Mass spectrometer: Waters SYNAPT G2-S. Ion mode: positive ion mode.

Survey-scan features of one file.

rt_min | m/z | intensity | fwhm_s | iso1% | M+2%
6.30 | 437.220 | 1.9e3 | 9 | - | -
6.30 | 441.201 | 1.8e3 | 16 | - | -
6.30 | 434.204 | 1.7e3 | 7 | - | -
6.30 | 430.302 | 1.7e3 | 4 | - | -
6.30 | 387.183 | 1.6e3 | 8 | - | -
6.30 | 633.294 | 1.4e3 | 8 | - | -
6.30 | 550.236 | 1.4e3 | 6 | - | -
6.31 | 316.187 | 7.7e3 | 5 | - | -
6.31 | 330.202 | 6.9e3 | 12 | 24 | -
6.31 | 405.199 | 3.0e3 | 5 | - | -
6.31 | 482.745 | 2.7e3 | 9 | - | -
6.31 | 392.209 | 2.6e3 | 16 | - | -
6.31 | 293.156 | 2.5e3 | 8 | - | -
6.31 | 622.299 | 2.3e3 | 4 | - | -
6.31 | 414.866 | 2.1e3 | 4 | - | -
6.31 | 452.215 | 2.1e3 | 7 | - | -
6.31 | 343.190 | 1.9e3 | 7 | - | -
6.31 | 493.245 | 1.8e3 | 9 | - | -
6.31 | 596.278 | 1.8e3 | 6 | - | -
6.31 | 538.261 | 1.7e3 | 13 | - | -
6.31 | 470.231 | 1.7e3 | 4 | - | -
6.31 | 356.183 | 1.6e3 | 5 | - | -
6.31 | 525.249 | 1.6e3 | 9 | - | -
6.31 | 396.173 | 1.5e3 | 4 | - | -
6.31 | 404.195 | 1.3e3 | 8 | - | -
6.31 | 260.197 | 1.2e3 | 11 | - | -
6.31 | 387.702 | 1.0e3 | 9 | - | -
6.33 | 437.135 | 5.2e3 | 9 | 37 | -
6.33 | 961.274 | 4.6e3 | 8 | - | -
6.33 | 439.228 | 4.0e3 | 7 | - | -
6.33 | 606.272 | 3.3e3 | 9 | 52 | -
6.33 | 133.061 | 3.2e3 | 7 | - | -
6.33 | 132.102 | 3.0e3 | 22 | - | -
6.33 | 431.211 | 2.7e3 | 22 | - | -
6.33 | 553.278 | 2.7e3 | 13 | - | -
6.33 | 367.194 | 2.2e3 | 11 | - | -
6.33 | 529.282 | 2.0e3 | 9 | - | -
6.33 | 682.275 | 1.8e3 | 5 | - | -
6.33 | 353.183 | 1.8e3 | 15 | - | -
6.33 | 438.136 | 1.8e3 | 5 | - | -
6.33 | 624.290 | 1.3e3 | 9 | - | -
6.33 | 939.284 | 1.3e3 | 6 | - | -
6.35 | 245.092 | 6.3e3 | 8 | - | -
6.35 | 366.186 | 6.2e3 | 4 | - | -
6.35 | 428.250 | 4.8e3 | 20 | - | -
6.35 | 377.652 | 3.9e3 | 9 | - | -
6.35 | 447.220 | 2.9e3 | 12 | - | -
6.35 | 522.264 | 2.7e3 | 7 | - | -
6.35 | 173.092 | 2.4e3 | 7 | - | -
6.35 | 337.525 | 2.2e3 | 4 | - | -
6.35 | 201.087 | 2.2e3 | 5 | - | -
6.35 | 360.122 | 2.2e3 | 7 | - | -
6.35 | 971.229 | 2.0e3 | 6 | - | -
6.35 | 379.196 | 1.8e3 | 5 | - | -
6.36 | 301.118 | 8.3e3 | 8 | - | -
6.36 | 102.055 | 8.1e3 | 6 | - | -
6.36 | 203.081 | 7.9e3 | 6 | - | -
6.36 | 126.055 | 7.7e3 | 8 | - | -
6.36 | 288.155 | 7.6e3 | 6 | - | -
6.36 | 401.170 | 6.6e3 | 5 | 38 | -
6.36 | 142.032 | 6.2e3 | 6 | - | -
6.36 | 187.108 | 5.8e3 | 8 | - | -
6.36 | 378.133 | 5.8e3 | 9 | - | -
6.36 | 863.307 | 5.5e3 | 6 | 47 | -
6.36 | 304.176 | 5.3e3 | 5 | - | -
6.36 | 271.128 | 5.1e3 | 8 | - | -
6.36 | 642.297 | 5.1e3 | 6 | 51 | -
6.36 | 392.165 | 4.8e3 | 9 | - | -
6.36 | 873.262 | 4.7e3 | 8 | - | -
6.36 | 526.251 | 4.3e3 | 9 | - | -
6.36 | 146.081 | 3.9e3 | 6 | - | -
6.36 | 148.076 | 3.8e3 | 4 | - | -
6.36 | 219.098 | 3.6e3 | 6 | - | -
6.36 | 741.366 | 3.5e3 | 5 | - | -
6.36 | 477.230 | 3.4e3 | 12 | - | -
6.36 | 162.592 | 3.3e3 | 8 | - | -
6.36 | 700.283 | 3.1e3 | 5 | - | -
6.36 | 202.032 | 3.1e3 | 6 | - | -
6.36 | 361.106 | 2.9e3 | 6 | - | -
6.36 | 351.155 | 2.9e3 | 8 | - | -
6.36 | 801.333 | 2.8e3 | 5 | - | -
6.36 | 241.118 | 2.6e3 | 6 | - | -
6.36 | 128.071 | 2.4e3 | 5 | - | -
6.36 | 116.033 | 2.3e3 | 6 | - | -
6.36 | 257.127 | 2.3e3 | 5 | - | -
6.36 | 189.070 | 2.3e3 | 6 | - | -
6.36 | 127.039 | 1.9e3 | 5 | - | -
6.36 | 285.110 | 1.7e3 | 4 | - | -
6.36 | 300.192 | 1.6e3 | 6 | - | -
6.36 | 336.190 | 1.2e3 | 8 | - | -
6.38 | 429.148 | 4.9e3 | 9 | 37 | -
6.38 | 413.190 | 4.5e3 | 14 | - | -
6.38 | 422.163 | 4.4e3 | 14 | - | -
6.38 | 348.178 | 3.6e3 | 8 | - | -
6.38 | 749.344 | 3.4e3 | 10 | - | -
6.38 | 359.264 | 3.4e3 | 7 | - | -
6.38 | 470.727 | 3.2e3 | 6 | 88 | -
6.38 | 381.194 | 3.0e3 | 7 | - | -
6.38 | 787.370 | 2.9e3 | 5 | - | -
6.38 | 384.190 | 2.7e3 | 11 | - | -
